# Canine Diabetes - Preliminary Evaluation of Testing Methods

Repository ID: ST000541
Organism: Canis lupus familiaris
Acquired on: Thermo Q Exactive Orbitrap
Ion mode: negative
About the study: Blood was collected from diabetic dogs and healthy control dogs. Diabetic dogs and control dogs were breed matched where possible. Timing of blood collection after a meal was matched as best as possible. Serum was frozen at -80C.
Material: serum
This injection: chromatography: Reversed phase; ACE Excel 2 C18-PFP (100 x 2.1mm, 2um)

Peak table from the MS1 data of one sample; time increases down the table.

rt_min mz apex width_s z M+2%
0.83 192.0228 1.4e5 4 - -
0.83 137.9865 1.4e5 4 - -
0.83 300.0392 1.2e5 4 - -
0.83 253.0198 1.1e5 3 - -
0.83 286.9552 8.5e4 1 - -
0.83 178.0176 8.2e4 2 - -
0.84 78.9852 4.2e5 2 - -
0.84 132.8680 3.6e5 8 - -
0.84 189.0879 2.9e5 2 - -
0.84 360.0970 1.7e5 2 1 -
0.84 235.0095 1.6e5 3 - -
0.84 210.0078 1.4e5 3 - -
0.84 115.9989 7.4e4 8 - -
0.84 201.9685 1.9e5 24 - -
0.84 299.9827 1.2e5 2 - -
0.84 243.0289 9.0e4 1 - -
0.84 361.0744 5.5e5 2 1 15
0.84 114.0196 4.0e5 3 - -
0.84 273.1205 3.4e5 2 1 -
0.84 152.9864 2.3e5 3 - -
0.84 131.0099 2.2e5 2 - -
0.84 318.9917 1.7e5 3 - -
0.84 192.0515 1.7e5 3 - -
0.84 222.0618 1.5e5 3 - -
0.84 383.0559 1.5e5 2 - -
0.84 128.9805 1.2e5 15 - -
0.84 295.9507 9.3e4 2 - -
0.84 263.9952 8.7e4 1 - -
0.84 112.0039 7.6e4 14 - -
0.84 275.0536 7.6e4 2 - -
0.85 248.0209 5.9e5 2 1 -
0.85 292.0107 5.0e5 2 1 -
0.85 270.0288 4.4e5 2 - -
0.85 203.0672 3.5e5 2 - -
0.85 178.8841 2.4e5 8 - -
0.85 228.0987 2.1e5 2 - -
0.85 236.0231 1.8e5 2 1 -
0.85 299.9629 1.2e5 2 - -
0.85 171.0772 1.2e5 3 - -
0.85 340.9737 9.6e4 2 - -
